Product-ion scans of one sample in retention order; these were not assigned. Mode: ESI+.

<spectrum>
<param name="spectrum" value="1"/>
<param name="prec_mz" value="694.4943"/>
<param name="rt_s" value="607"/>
<mz>99.0753 115.0713 117.0872 157.1186 158.1203 175.1287 177.1125 180.0835 233.1725 291.2154 337.1071 351.2281 419.2585 446.2804 497.3210 505.3326 565.3520 623.3914</mz>
<intensity>10 29 42 43 9 100 12 9 42 22 10 13 12 12 13 12 10 11</intensity>
</spectrum>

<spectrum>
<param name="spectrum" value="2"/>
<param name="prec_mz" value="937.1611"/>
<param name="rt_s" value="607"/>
<mz>99.0752 115.0707 117.0867 157.1166 175.1294 233.1696 244.1673 273.1949 349.2491 360.2495 365.2524 516.3636 579.3694 621.4141 632.4683 934.6853 935.1841 937.1644</mz>
<intensity>30 17 67 23 46 67 18 22 19 25 22 23 22 16 16 41 47 100</intensity>
</spectrum>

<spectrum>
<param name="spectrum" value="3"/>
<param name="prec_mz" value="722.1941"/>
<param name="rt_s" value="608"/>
<mz>99.0759 115.0720 117.0868 157.1186 175.1301 186.1191 233.1720 234.1745 244.1595 291.2147 389.2515 447.2931 505.3341 563.3752 621.4246 679.4572 719.5794 720.5865</mz>
<intensity>19 41 100 39 78 23 84 16 25 41 18 20 35 24 30 17 52 27</intensity>
</spectrum>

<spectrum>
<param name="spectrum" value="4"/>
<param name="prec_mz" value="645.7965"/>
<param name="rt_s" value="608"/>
<mz>115.0708 117.0881 133.0823 157.1180 158.1211 175.1293 177.1116 186.1213 233.1736 291.2165 333.1881 337.1048 387.2439 389.2487 391.2317 447.2950 505.3329 565.3606</mz>
<intensity>29 80 20 40 22 100 31 21 34 32 24 36 19 33 25 34 28 22</intensity>
</spectrum>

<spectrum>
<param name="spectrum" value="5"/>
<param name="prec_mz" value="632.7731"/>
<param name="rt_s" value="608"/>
<mz>115.0709 117.0866 175.1297 186.1210 191.1253 233.1711 291.2151 349.2540 389.2515 405.2461 446.2852 447.2883 477.2997 505.3368 521.3198 563.3727 579.3619 621.4172</mz>
<intensity>35 72 94 39 33 100 42 34 59 43 54 42 28 70 31 58 54 44</intensity>
</spectrum>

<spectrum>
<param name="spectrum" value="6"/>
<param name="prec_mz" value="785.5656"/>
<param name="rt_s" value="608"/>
<mz>99.0771 115.0720 117.0877 133.0811 157.1201 159.1364 175.1305 177.1051 191.1272 233.1730 234.1777 291.2164 365.1328 407.2948 494.3486 563.3743 719.5786 753.4965</mz>
<intensity>16 27 83 17 56 12 100 12 20 39 14 20 20 14 12 14 13 12</intensity>
</spectrum>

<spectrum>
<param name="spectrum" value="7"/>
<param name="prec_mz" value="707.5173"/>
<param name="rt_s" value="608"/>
<mz>99.0796 115.0729 117.0867 157.1205 159.1335 175.1303 191.1268 215.1605 233.1725 234.1729 291.2144 365.1349 366.1375 367.1358 465.3440 505.3362 532.3699 563.3904</mz>
<intensity>3 4 13 6 3 18 2 3 11 3 4 100 25 2 3 3 2 3</intensity>
</spectrum>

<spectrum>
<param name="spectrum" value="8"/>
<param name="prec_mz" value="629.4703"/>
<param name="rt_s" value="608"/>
<mz>115.0700 117.0867 133.0797 157.1190 175.1310 191.1246 226.9517 233.1704 291.2156 337.1033 389.2490 447.2914 463.2866 503.3165 504.3213 505.3373 506.3323 621.4163</mz>
<intensity>21 100 26 43 69 22 28 93 49 23 26 57 21 19 28 32 21 20</intensity>
</spectrum>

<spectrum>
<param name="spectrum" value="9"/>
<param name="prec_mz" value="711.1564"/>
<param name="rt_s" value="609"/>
<mz>115.0690 117.0869 157.1227 175.1293 177.1118 191.1264 215.1611 219.1576 233.1717 291.2172 365.1336 366.1366 465.2583 505.3342 563.3709 621.4220 651.4291 679.4572</mz>
<intensity>11 34 18 45 10 9 16 12 37 14 100 66 8 12 9 11 9 17</intensity>
</spectrum>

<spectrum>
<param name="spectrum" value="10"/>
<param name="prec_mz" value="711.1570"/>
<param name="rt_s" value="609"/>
<mz>115.0703 117.0871 157.1221 175.1296 177.1083 186.1226 233.1736 291.2166 337.0986 339.2894 365.1356 366.1354 367.1402 389.2558 418.2538 465.2740 505.3218 679.4673</mz>
<intensity>18 28 25 58 10 11 21 10 11 29 100 69 11 9 12 9 10 11</intensity>
</spectrum>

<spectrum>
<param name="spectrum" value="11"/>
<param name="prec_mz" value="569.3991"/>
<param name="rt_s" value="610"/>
<mz>90.9718 115.0717 117.0852 137.1009 157.1194 186.1223 226.9476 255.1482 331.2026 389.2553 390.2532 447.2921 448.2958 467.3025 505.3334 561.3572 563.3789 564.3785</mz>
<intensity>24 23 29 23 23 30 32 24 29 49 31 100 24 23 65 31 76 28</intensity>
</spectrum>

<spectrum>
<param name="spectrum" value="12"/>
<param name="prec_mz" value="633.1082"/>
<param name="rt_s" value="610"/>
<mz>117.0884 175.1302 191.1236 233.1719 244.1643 331.2172 375.2345 389.2439 405.2431 419.2586 447.2931 463.3006 505.3318 563.3664 579.3650 621.4133 630.4420 630.6769</mz>
<intensity>33 49 25 100 31 23 23 38 37 30 37 24 33 24 47 32 23 25</intensity>
</spectrum>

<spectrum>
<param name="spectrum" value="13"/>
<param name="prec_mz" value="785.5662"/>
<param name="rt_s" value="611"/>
<mz>99.0762 115.0714 117.0862 133.0826 147.0963 157.1176 175.1304 177.1096 206.1321 215.1426 233.1723 235.1527 291.2130 337.1051 347.2007 365.1316 445.2323 521.3267</mz>
<intensity>25 21 97 32 14 58 91 15 15 18 100 14 28 13 16 16 18 15</intensity>
</spectrum>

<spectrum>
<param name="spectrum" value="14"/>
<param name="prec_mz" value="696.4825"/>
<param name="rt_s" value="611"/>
<mz>99.0762 115.0709 117.0871 133.0820 157.1184 175.1298 233.1744 291.2173 341.2181 353.0799 381.1049 407.2971 447.2891 505.3338 563.3780 679.4639 693.5636 694.5613</mz>
<intensity>30 46 67 43 65 80 63 31 29 26 26 27 74 58 31 36 100 52</intensity>
</spectrum>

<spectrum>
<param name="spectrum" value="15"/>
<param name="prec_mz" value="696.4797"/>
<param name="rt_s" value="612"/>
<mz>115.0715 117.0860 133.0827 157.1196 175.1301 177.1127 233.1699 291.2104 363.1948 389.2432 447.2920 491.3237 505.3301 595.3634 653.4057 679.4561 693.5587 694.5576</mz>
<intensity>40 76 45 27 100 21 65 20 22 22 27 25 22 20 25 26 62 33</intensity>
</spectrum>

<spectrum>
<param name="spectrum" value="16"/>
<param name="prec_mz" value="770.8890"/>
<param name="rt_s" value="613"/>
<mz>115.0716 117.0872 133.0856 147.0997 157.1190 175.1293 177.1106 215.1599 233.1718 291.2159 292.2172 337.1006 349.2558 361.2159 419.2558 447.2989 477.3032 593.3840</mz>
<intensity>34 65 16 21 74 100 22 26 93 33 14 26 17 14 18 15 15 14</intensity>
</spectrum>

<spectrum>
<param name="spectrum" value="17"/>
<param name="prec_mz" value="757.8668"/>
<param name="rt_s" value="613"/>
<mz>99.0765 115.0691 117.0880 157.1190 175.1317 177.1094 233.1719 234.1856 291.2132 313.2695 337.1063 339.2876 389.2621 419.2613 445.2299 447.2979 485.8298 491.3164</mz>
<intensity>21 26 100 41 72 24 70 18 22 20 49 18 21 17 68 20 17 19</intensity>
</spectrum>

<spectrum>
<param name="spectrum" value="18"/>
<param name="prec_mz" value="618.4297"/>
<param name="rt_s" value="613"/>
<mz>99.0754 115.0723 117.0875 175.1294 205.1390 233.1714 255.1546 337.1052 361.2153 375.2404 389.2470 419.2579 447.2938 505.3358 535.3480 549.3669 563.3828 593.3841</mz>
<intensity>44 53 95 100 42 87 37 39 40 47 62 80 55 68 94 39 64 73</intensity>
</spectrum>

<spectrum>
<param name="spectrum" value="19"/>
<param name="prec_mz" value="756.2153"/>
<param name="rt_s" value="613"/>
<mz>108.0822 115.0714 117.0860 133.0821 147.0996 157.1187 175.1301 177.1074 233.1717 234.1840 283.1740 291.2158 337.1036 407.2929 445.2320 505.3270 621.4149 679.4788</mz>
<intensity>30 35 66 30 15 34 87 19 100 20 21 26 75 22 24 17 18 15</intensity>
</spectrum>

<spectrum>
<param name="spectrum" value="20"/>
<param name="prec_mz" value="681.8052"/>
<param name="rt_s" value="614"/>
<mz>117.0864 133.0829 175.1295 233.1710 337.1024 338.1049 339.1111 365.1344 366.1380 367.1411</mz>
<intensity>5 3 4 5 47 13 2 100 28 5</intensity>
</spectrum>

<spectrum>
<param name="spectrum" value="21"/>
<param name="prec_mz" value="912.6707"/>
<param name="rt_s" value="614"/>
<mz>99.0798 117.0859 157.1169 159.1378 175.1300 201.1248 215.1387 215.1642 226.9478 233.1736 235.1542 288.1905 309.2237 331.2254 331.2502 349.2527 709.4720 912.6690</mz>
<intensity>27 41 68 35 98 34 28 32 39 52 36 34 36 38 27 42 33 100</intensity>
</spectrum>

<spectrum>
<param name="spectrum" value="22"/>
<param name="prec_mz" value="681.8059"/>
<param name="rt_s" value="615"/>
<mz>117.0873 175.1303 233.1749 291.2183 337.1034 338.1072 365.1341 366.1375 367.1400 389.2436</mz>
<intensity>4 4 3 3 43 11 100 28 5 2</intensity>
</spectrum>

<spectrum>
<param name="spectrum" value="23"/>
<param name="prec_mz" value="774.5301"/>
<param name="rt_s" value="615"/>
<mz>99.0748 115.0726 117.0873 157.1184 159.1351 175.1301 176.1348 186.1229 191.1235 215.1638 233.1719 273.1871 291.2163 349.2563 679.4636 772.2167 772.5493 774.5212</mz>
<intensity>22 54 56 47 25 100 19 27 20 27 65 19 27 20 20 19 27 34</intensity>
</spectrum>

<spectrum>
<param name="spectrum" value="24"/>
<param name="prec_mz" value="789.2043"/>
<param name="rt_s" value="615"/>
<mz>115.0712 117.0853 157.1197 159.1375 175.1311 177.1084 186.1229 191.1264 215.1586 233.1711 291.2157 337.1019 349.2561 505.3405 563.3766 579.3619 679.4684 787.2262</mz>
<intensity>19 65 73 20 100 30 23 20 29 54 31 22 20 18 24 21 18 21</intensity>
</spectrum>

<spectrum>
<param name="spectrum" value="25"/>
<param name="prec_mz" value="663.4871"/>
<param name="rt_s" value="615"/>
<mz>115.0735 117.0876 118.0927 157.1209 173.1125 175.1298 215.1646 233.1724 291.2193 337.0987 349.2514 407.3035 419.2610 447.2964 477.2972 491.3269 563.3768 659.4741</mz>
<intensity>16 73 28 41 16 100 14 48 14 22 18 14 16 17 13 15 24 15</intensity>
</spectrum>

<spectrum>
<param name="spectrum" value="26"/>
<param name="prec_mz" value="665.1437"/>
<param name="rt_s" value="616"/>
<mz>99.0761 115.0733 117.0867 133.0811 157.1174 175.1287 186.1238 191.1264 205.1423 226.9471 233.1728 249.1635 291.2134 349.2553 361.2241 365.1342 562.3655 563.3743</mz>
<intensity>27 18 80 21 29 100 21 16 14 14 54 14 27 14 14 17 14 15</intensity>
</spectrum>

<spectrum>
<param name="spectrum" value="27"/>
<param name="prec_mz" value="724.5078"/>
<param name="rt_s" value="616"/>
<mz>99.0761 115.0710 117.0860 157.1167 175.1289 186.1224 215.1421 233.1729 291.2154 337.0976 349.2549 389.2503 447.2897 505.3259 563.3678 621.4253 679.4636 722.1364</mz>
<intensity>31 26 100 71 62 34 31 39 45 22 26 21 52 40 35 21 37 23</intensity>
</spectrum>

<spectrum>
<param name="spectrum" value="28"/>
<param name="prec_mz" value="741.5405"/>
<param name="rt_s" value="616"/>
<mz>99.0760 115.0699 117.0874 133.0819 157.1171 175.1288 191.1245 233.1720 244.1633 245.1531 319.1682 398.2744 407.2975 409.2787 505.3340 507.3057 737.5114 738.5371</mz>
<intensity>22 18 72 23 65 100 14 70 28 14 13 13 24 17 28 19 20 14</intensity>
</spectrum>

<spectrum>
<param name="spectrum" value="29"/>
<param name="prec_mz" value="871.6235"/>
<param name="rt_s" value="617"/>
<mz>117.0868 133.0827 157.1200 175.1309 186.1195 215.1403 233.1697 244.1625 273.1844 291.2176 407.3060 447.2995 465.3415 505.3330 563.3819 795.5511 869.1396 871.6251</mz>
<intensity>63 28 43 46 27 37 100 46 62 51 25 37 26 48 26 30 36 50</intensity>
</spectrum>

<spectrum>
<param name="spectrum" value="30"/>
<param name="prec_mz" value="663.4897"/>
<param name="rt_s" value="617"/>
<mz>115.0701 117.0870 157.1179 159.1274 175.1302 176.1331 186.1227 233.1708 291.2175 337.1060 389.2473 391.2237 439.2828 447.2884 449.2672 488.3247 563.3716 651.4420</mz>
<intensity>31 71 35 17 92 23 20 100 38 17 33 18 22 28 24 19 20 19</intensity>
</spectrum>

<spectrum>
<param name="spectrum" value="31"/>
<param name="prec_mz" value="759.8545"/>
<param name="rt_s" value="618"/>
<mz>99.0754 115.0700 117.0872 157.1201 159.1382 175.1293 177.1120 186.1207 191.1238 195.1219 197.1137 233.1727 291.2145 313.2723 349.2585 445.2314 447.2906 759.8549</mz>
<intensity>33 58 86 93 29 87 24 37 26 23 31 100 36 86 31 70 25 61</intensity>
</spectrum>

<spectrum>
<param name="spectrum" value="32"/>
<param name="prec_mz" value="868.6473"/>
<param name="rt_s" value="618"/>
<mz>99.0769 117.0867 157.1154 175.1293 186.1196 233.1722 244.1634 273.1846 291.2168 302.2049 328.7426 349.2559 386.7880 389.2550 407.3019 679.4540 737.4968 868.6461</mz>
<intensity>21 54 29 100 21 49 26 49 41 43 26 26 23 23 26 33 22 25</intensity>
</spectrum>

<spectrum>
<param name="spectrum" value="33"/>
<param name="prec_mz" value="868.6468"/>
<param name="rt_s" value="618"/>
<mz>99.0745 115.0718 117.0863 157.1196 175.1298 186.1197 215.1385 233.1709 244.1631 273.1834 291.2151 302.2044 389.2567 563.3744 621.4174 622.4251 737.4984 868.6588</mz>
<intensity>31 59 66 52 63 33 43 100 47 31 53 23 26 27 27 24 29 29</intensity>
</spectrum>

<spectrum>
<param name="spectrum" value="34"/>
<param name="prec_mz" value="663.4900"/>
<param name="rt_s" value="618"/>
<mz>115.0714 117.0869 157.1200 175.1291 177.1075 186.1229 233.1742 249.1660 291.2139 337.1085 349.2566 389.2517 391.2338 447.2932 465.3384 563.3761 564.3844 621.4151</mz>
<intensity>43 100 46 80 18 24 74 15 27 18 19 21 20 33 22 29 18 28</intensity>
</spectrum>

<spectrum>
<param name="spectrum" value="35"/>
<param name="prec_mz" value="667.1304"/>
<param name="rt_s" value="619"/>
<mz>115.0726 117.0862 157.1183 175.1315 186.1189 233.1734 313.2000 353.0800 371.2386 389.2538 391.2284 447.2880 477.3026 491.3195 505.3343 507.3127 563.3762 564.3784</mz>
<intensity>34 90 64 83 29 100 24 28 26 48 34 39 33 27 60 29 36 25</intensity>
</spectrum>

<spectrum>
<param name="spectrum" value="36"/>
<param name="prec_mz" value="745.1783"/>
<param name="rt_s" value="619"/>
<mz>99.0745 115.0749 117.0871 133.0824 157.1196 175.1290 233.1715 234.1743 239.1441 253.1649 291.2144 341.2154 449.2718 505.3394 621.4238 667.4294 683.4182 745.1843</mz>
<intensity>32 17 88 28 33 100 60 26 20 22 32 18 20 33 23 18 18 23</intensity>
</spectrum>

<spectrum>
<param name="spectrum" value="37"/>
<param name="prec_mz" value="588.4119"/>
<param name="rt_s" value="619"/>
<mz>117.0880 157.1166 175.1293 216.9204 226.9508 233.1729 337.1190 338.1045 389.2509 409.2697 429.2899 447.2871 448.2992 466.3188 505.3369 554.8813 563.3843 583.4037</mz>
<intensity>49 22 56 20 21 88 26 22 58 28 21 100 34 21 59 20 85 29</intensity>
</spectrum>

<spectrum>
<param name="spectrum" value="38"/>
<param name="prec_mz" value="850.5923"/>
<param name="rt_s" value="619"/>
<mz>89.0554 99.0753 101.0902 117.0866 147.1000 157.1162 159.1342 175.1304 176.1281 233.1741 234.1756 235.1568 249.1659 291.2166 292.1945 407.2975 848.9611 850.6045</mz>
<intensity>12 29 14 34 14 40 17 100 12 64 14 11 15 22 12 17 24 36</intensity>
</spectrum>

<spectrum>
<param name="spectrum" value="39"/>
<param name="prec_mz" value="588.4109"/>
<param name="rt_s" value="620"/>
<mz>117.0865 157.1194 175.1255 186.1185 233.1705 291.2247 337.1038 371.2354 389.2495 390.2623 409.2626 447.2939 467.3038 487.3207 505.3357 506.3233 563.3733 564.3879</mz>
<intensity>26 37 66 38 39 35 34 34 67 31 33 88 23 24 100 25 34 29</intensity>
</spectrum>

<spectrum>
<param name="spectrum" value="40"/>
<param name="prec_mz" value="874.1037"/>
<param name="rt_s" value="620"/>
<mz>117.0862 157.1173 175.1293 233.1728 244.1633 273.1860 302.2042 360.2463 389.2477 447.2867 505.3348 561.3567 621.4192 679.4556 871.1230 871.6207 872.1314 874.1064</mz>
<intensity>33 22 44 33 28 22 23 26 22 20 22 15 22 23 52 73 40 100</intensity>
</spectrum>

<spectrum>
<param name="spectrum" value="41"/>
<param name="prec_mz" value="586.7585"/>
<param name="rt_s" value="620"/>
<mz>117.0852 157.1172 175.1300 233.1751 244.1610 291.2122 331.2083 371.2373 380.7418 389.2519 438.2791 447.2920 448.2947 496.3221 503.3127 505.3293 563.3738 564.3864</mz>
<intensity>48 23 79 48 19 21 20 37 17 81 17 100 23 38 20 86 83 31</intensity>
</spectrum>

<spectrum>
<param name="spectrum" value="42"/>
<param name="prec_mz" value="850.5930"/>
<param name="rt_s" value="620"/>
<mz>99.0779 115.0725 117.0871 157.1182 159.1349 175.1313 177.1128 215.1599 233.1719 234.1805 239.1482 282.1931 291.2168 328.7559 341.2093 349.2586 495.8134 841.5518</mz>
<intensity>20 21 57 49 16 51 16 32 100 15 14 25 30 18 29 21 14 15</intensity>
</spectrum>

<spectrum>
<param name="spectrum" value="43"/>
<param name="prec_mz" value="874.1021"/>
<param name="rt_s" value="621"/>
<mz>117.0869 175.1294 186.1209 215.1439 233.1728 244.1647 273.1796 302.2066 389.2524 447.2916 505.3384 621.4169 679.4650 737.5038 871.1217 871.6245 872.1263 874.0995</mz>
<intensity>31 32 53 19 26 33 20 20 22 27 27 23 24 18 49 76 31 100</intensity>
</spectrum>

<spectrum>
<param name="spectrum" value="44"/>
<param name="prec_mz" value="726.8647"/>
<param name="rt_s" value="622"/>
<mz>101.0924 115.0706 117.0866 147.1002 157.1194 172.1034 175.1292 177.1088 233.1710 273.1828 291.2159 331.2079 337.0997 438.2819 467.8104 505.3366 621.4056 679.4537</mz>
<intensity>22 35 32 13 30 15 100 30 71 16 32 16 26 16 14 18 25 15</intensity>
</spectrum>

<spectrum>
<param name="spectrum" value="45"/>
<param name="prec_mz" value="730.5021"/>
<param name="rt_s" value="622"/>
<mz>115.0719 117.0865 133.0810 157.1175 158.1219 175.1313 177.1097 191.1260 215.1552 233.1714 283.1699 291.2152 313.2708 337.1023 419.2649 505.3358 621.4233 709.4645</mz>
<intensity>49 56 36 59 26 100 42 22 33 96 22 43 35 42 25 31 23 28</intensity>
</spectrum>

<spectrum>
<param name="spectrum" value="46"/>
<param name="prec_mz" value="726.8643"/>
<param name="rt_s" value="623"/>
<mz>99.0756 115.0714 117.0874 133.0858 157.1172 159.1368 173.1115 175.1291 176.1337 177.1112 219.1561 233.1715 291.2201 293.1926 337.1007 389.2488 447.2920 563.3804</mz>
<intensity>24 42 83 19 65 22 19 100 31 29 18 65 27 20 25 22 28 21</intensity>
</spectrum>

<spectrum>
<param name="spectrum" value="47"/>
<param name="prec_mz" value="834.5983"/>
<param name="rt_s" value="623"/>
<mz>99.0750 101.0919 115.0717 117.0855 147.0981 157.1183 175.1292 177.1106 233.1745 235.1500 282.2075 291.2130 349.2608 381.2368 407.3065 763.5720 764.5654 831.5163</mz>
<intensity>30 23 18 68 23 87 82 23 100 17 16 21 22 16 18 47 21 16</intensity>
</spectrum>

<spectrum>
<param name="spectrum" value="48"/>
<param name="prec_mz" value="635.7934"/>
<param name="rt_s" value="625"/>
<mz>108.0815 115.0721 117.0859 175.1298 177.1108 201.1292 233.1723 291.2104 337.1095 389.2527 419.2614 447.2976 477.2980 491.3158 505.3312 535.3451 563.3782 593.3855</mz>
<intensity>30 26 86 74 46 28 100 50 38 45 38 34 30 24 28 33 29 30</intensity>
</spectrum>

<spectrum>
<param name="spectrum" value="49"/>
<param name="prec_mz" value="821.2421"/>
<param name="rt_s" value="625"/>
<mz>87.0417 99.0781 101.0912 115.0724 117.0871 157.1170 159.1332 175.1286 177.1161 233.1720 235.1559 291.2146 349.2531 465.3425 656.6349 657.6251 679.4630 819.5838</mz>
<intensity>17 19 26 28 100 76 19 98 19 82 17 50 26 17 23 22 17 17</intensity>
</spectrum>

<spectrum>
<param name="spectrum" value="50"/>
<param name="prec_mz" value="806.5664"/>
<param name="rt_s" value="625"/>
<mz>99.0775 115.0718 116.0745 117.0873 133.0783 157.1190 159.1318 175.1312 226.9498 233.1709 273.2000 389.2512 407.2987 546.3533 737.5525 769.5015 802.8926 806.5715</mz>
<intensity>19 37 20 100 16 45 20 75 15 87 14 16 16 14 27 15 19 20</intensity>
</spectrum>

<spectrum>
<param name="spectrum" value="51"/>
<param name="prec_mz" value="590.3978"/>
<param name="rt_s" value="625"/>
<mz>117.0862 175.1323 186.1207 216.9222 255.1517 291.2132 313.1943 337.1032 389.2521 390.2568 409.2599 447.2946 505.3322 561.3696 563.3777 587.5446 588.5486 590.3995</mz>
<intensity>32 21 18 17 18 15 15 15 54 21 29 70 35 16 41 92 33 100</intensity>
</spectrum>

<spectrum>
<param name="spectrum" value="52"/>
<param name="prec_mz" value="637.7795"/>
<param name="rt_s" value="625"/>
<mz>115.0710 117.0872 157.1158 158.1193 175.1294 176.1305 215.1438 226.9490 233.1716 337.1032 365.1298 389.2480 419.2604 438.2896 447.2911 477.3035 505.3384 563.3776</mz>
<intensity>36 64 50 30 100 31 30 60 96 40 43 30 41 30 74 88 50 35</intensity>
</spectrum>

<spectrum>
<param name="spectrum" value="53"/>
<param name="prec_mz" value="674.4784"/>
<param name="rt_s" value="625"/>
<mz>115.0694 117.0857 157.1216 163.0745 173.1145 175.1288 205.1030 215.1425 226.9492 233.1696 244.1659 337.1025 349.2696 365.1347 389.2601 447.2902 653.4391 653.7593</mz>
<intensity>7 27 10 7 8 31 9 8 16 27 11 45 8 100 10 10 7 9</intensity>
</spectrum>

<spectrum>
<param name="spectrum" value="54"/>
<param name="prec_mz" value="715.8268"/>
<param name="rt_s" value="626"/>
<mz>99.0751 115.0723 117.0877 133.0825 157.1216 175.1298 215.1425 233.1721 235.1496 291.2133 339.2862 341.2139 419.2589 465.3371 475.3042 607.4052 623.4025 709.4598</mz>
<intensity>25 52 69 41 42 100 29 82 30 56 34 21 37 21 21 22 27 22</intensity>
</spectrum>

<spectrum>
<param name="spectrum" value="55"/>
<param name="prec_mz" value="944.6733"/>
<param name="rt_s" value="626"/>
<mz>99.0751 115.0697 117.0847 157.1204 175.1278 186.1227 205.1369 233.1725 234.1748 302.7062 331.2296 505.3598 536.3436 593.3772 737.5062 941.6941 942.2021 944.6756</mz>
<intensity>47 31 26 100 48 28 36 95 32 35 25 26 24 29 28 44 30 87</intensity>
</spectrum>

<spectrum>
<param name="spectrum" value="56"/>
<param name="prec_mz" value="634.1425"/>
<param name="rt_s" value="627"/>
<mz>87.0381 117.0882 157.1189 175.1298 226.9512 233.1728 337.1042 361.2117 389.2519 419.2590 424.2724 447.2918 477.2990 505.3278 535.3410 563.3782 593.3929 621.4160</mz>
<intensity>27 49 37 100 31 52 23 26 32 36 23 29 22 29 21 32 40 33</intensity>
</spectrum>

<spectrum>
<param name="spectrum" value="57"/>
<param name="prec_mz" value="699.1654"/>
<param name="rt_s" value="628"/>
<mz>87.0411 99.0766 115.0705 117.0893 133.0819 157.1189 172.1052 175.1293 176.1330 226.9478 233.1729 234.1747 291.2101 331.2401 337.1028 419.2621 447.2962 477.2981</mz>
<intensity>24 22 24 34 32 62 22 100 31 22 85 39 27 21 39 30 20 20</intensity>
</spectrum>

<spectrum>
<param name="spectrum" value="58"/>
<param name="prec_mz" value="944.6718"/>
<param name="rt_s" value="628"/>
<mz>101.0908 115.0707 117.0855 157.1213 175.1300 201.1233 215.1421 230.1455 233.1707 291.2126 317.2162 349.2546 418.2852 737.5043 941.7084 942.1978 942.6949 944.6776</mz>
<intensity>33 29 45 31 51 16 26 14 37 23 19 18 19 15 26 30 28 100</intensity>
</spectrum>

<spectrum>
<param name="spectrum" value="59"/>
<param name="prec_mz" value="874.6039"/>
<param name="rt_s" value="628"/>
<mz>117.0876 157.1183 175.1286 186.1205 215.1426 233.1719 273.1861 302.2075 389.2483 447.2918 559.5124 621.4098 679.4587 737.4982 871.1210 871.6288 872.1281 874.6022</mz>
<intensity>37 40 58 66 47 39 48 60 32 44 34 36 37 30 87 67 76 100</intensity>
</spectrum>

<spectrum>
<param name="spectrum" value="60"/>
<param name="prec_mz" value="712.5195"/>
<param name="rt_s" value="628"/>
<mz>99.0750 115.0712 117.0868 133.0808 157.1188 159.1366 166.1256 175.1287 233.1706 283.1724 291.2132 337.1028 349.2521 366.1396 367.1384 447.2934 621.4200 651.4394</mz>
<intensity>14 21 83 22 41 15 13 48 100 14 37 11 12 18 13 12 12 11</intensity>
</spectrum>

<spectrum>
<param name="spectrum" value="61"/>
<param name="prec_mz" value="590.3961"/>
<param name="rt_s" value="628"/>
<mz>117.0893 175.1293 233.1688 331.2043 337.1048 389.2443 390.2477 429.2802 438.2824 447.2892 467.3058 487.3244 505.3322 563.3720 587.4395 587.5411 588.5484 590.3975</mz>
<intensity>14 55 14 14 17 32 13 21 28 34 20 15 36 27 13 75 39 100</intensity>
</spectrum>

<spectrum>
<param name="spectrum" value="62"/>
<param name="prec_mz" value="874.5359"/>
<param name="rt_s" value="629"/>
<mz>99.0691 117.0778 157.1069 175.1163 186.1046 215.1257 233.1547 244.1445 273.1570 505.2925 559.4706 563.3331 621.3693 679.4123 871.0543 871.5521 872.0536 874.5315</mz>
<intensity>39 34 74 91 42 38 64 82 39 47 52 49 55 41 52 85 81 100</intensity>
</spectrum>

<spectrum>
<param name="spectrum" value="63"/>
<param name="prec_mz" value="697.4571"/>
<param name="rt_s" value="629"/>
<mz>87.0300 115.0611 117.0773 151.0696 157.1065 175.1163 176.1195 177.1005 186.1022 215.1417 233.1548 234.1573 291.1905 337.0735 463.2478 565.3062 679.4058 681.3697</mz>
<intensity>13 38 65 12 35 100 23 12 10 21 72 12 12 14 11 12 13 11</intensity>
</spectrum>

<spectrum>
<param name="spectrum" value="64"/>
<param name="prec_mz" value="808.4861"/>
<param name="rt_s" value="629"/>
<mz>99.0691 117.0779 133.0722 157.1067 159.1211 175.1159 176.1164 219.1384 233.1532 239.1255 291.1918 349.2262 465.2264 804.8345 806.1696 806.5004 806.8249 808.4859</mz>
<intensity>22 61 15 37 14 100 15 16 78 14 32 19 14 14 20 23 16 30</intensity>
</spectrum>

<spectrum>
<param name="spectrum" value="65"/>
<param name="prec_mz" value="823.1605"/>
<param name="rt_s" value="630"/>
<mz>99.0678 101.0883 115.0627 117.0768 133.0729 157.1062 172.0932 175.1164 177.0973 191.1088 206.1272 233.1563 291.1871 388.2226 491.2882 820.8471 821.1738 823.1603</mz>
<intensity>53 22 41 45 66 41 21 100 33 39 26 86 39 22 22 34 41 28</intensity>
</spectrum>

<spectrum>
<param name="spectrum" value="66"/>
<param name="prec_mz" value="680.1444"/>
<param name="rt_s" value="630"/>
<mz>337.0483 338.0526 365.0751 366.0796 367.0821</mz>
<intensity>44 8 100 19 3</intensity>
</spectrum>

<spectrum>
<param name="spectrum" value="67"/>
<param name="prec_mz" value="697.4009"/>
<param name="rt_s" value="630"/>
<mz>89.0409 99.0601 115.0532 117.0676 133.0622 157.0920 175.1025 215.1259 233.1347 267.1437 337.0455 381.0490 389.1845 419.1931 535.2569 545.2701 667.3210 679.3502</mz>
<intensity>16 16 35 100 21 29 85 16 95 19 30 16 22 16 23 17 15 19</intensity>
</spectrum>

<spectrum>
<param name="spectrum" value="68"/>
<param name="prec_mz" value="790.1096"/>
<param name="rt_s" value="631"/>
<mz>99.0598 115.0533 117.0667 157.0913 175.1021 177.0897 205.1094 206.1035 233.1345 234.1344 253.1239 273.1625 291.1638 360.1894 407.2253 445.1599 618.8170 788.4705</mz>
<intensity>16 21 72 23 100 15 13 14 54 14 13 13 36 13 12 14 13 14</intensity>
</spectrum>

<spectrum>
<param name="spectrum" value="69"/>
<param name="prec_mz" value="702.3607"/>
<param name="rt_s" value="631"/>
<mz>115.0517 117.0672 133.0619 157.0929 163.0476 175.1020 215.1067 219.1022 233.1360 267.1227 296.1376 337.0462 365.0793 419.1967 447.2175 503.2474 609.2955 702.3528</mz>
<intensity>37 60 36 48 22 82 21 17 82 18 20 21 83 18 28 18 18 100</intensity>
</spectrum>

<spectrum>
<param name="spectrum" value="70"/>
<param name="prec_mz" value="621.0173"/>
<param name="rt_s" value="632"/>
<mz>99.0612 115.0512 117.0705 157.0945 175.1023 186.0924 233.1327 291.1673 337.0454 375.1687 389.1848 447.2301 491.2362 505.2572 506.2618 547.2723 549.2765 563.2796</mz>
<intensity>31 49 61 39 100 22 62 25 29 18 45 25 33 29 30 23 30 29</intensity>
</spectrum>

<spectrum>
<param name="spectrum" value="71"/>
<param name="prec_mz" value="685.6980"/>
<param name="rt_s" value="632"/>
<mz>99.0589 115.0530 117.0665 133.0591 157.0917 175.1016 206.1056 233.1375 337.0480 361.1596 365.0708 366.0795 380.1833 419.1916 429.0175 447.2207 621.3055 651.3225</mz>
<intensity>36 55 50 42 88 100 29 25 23 28 24 21 20 26 28 22 20 22</intensity>
</spectrum>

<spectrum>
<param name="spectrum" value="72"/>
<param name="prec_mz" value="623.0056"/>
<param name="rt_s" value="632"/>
<mz>108.0631 115.0520 117.0674 157.0936 175.1022 186.0925 226.9113 233.1317 375.1721 389.1892 433.2019 447.2164 489.2350 491.2399 505.2580 549.2700 563.2869 621.3138</mz>
<intensity>38 100 46 43 93 39 41 37 38 44 47 50 59 51 77 59 66 78</intensity>
</spectrum>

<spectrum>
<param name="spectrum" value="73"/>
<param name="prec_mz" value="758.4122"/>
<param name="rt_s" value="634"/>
<mz>99.0613 117.0678 133.0621 157.0933 175.1017 186.0925 233.1365 244.1187 291.1707 313.2243 337.0466 371.1801 389.1843 445.1620 446.1600 447.2176 505.2535 621.3167</mz>
<intensity>14 44 15 50 100 16 61 17 27 14 13 13 13 43 13 19 23 20</intensity>
</spectrum>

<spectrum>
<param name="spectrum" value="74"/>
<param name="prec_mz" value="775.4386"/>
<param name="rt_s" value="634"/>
<mz>99.0617 115.0515 117.0688 133.0625 157.0935 175.1017 176.1056 215.1270 226.9170 233.1365 273.1560 292.1738 331.1936 335.1673 402.2077 505.2521 623.2900 651.3201</mz>
<intensity>31 29 54 22 66 100 25 42 20 90 17 23 20 21 17 17 20 24</intensity>
</spectrum>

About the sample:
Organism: Mus musculus
Acquired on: maXis
Material: feces
Strain: C57BL/6NHsd
Data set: Letrozole Treated Mice Fecal Metabolome
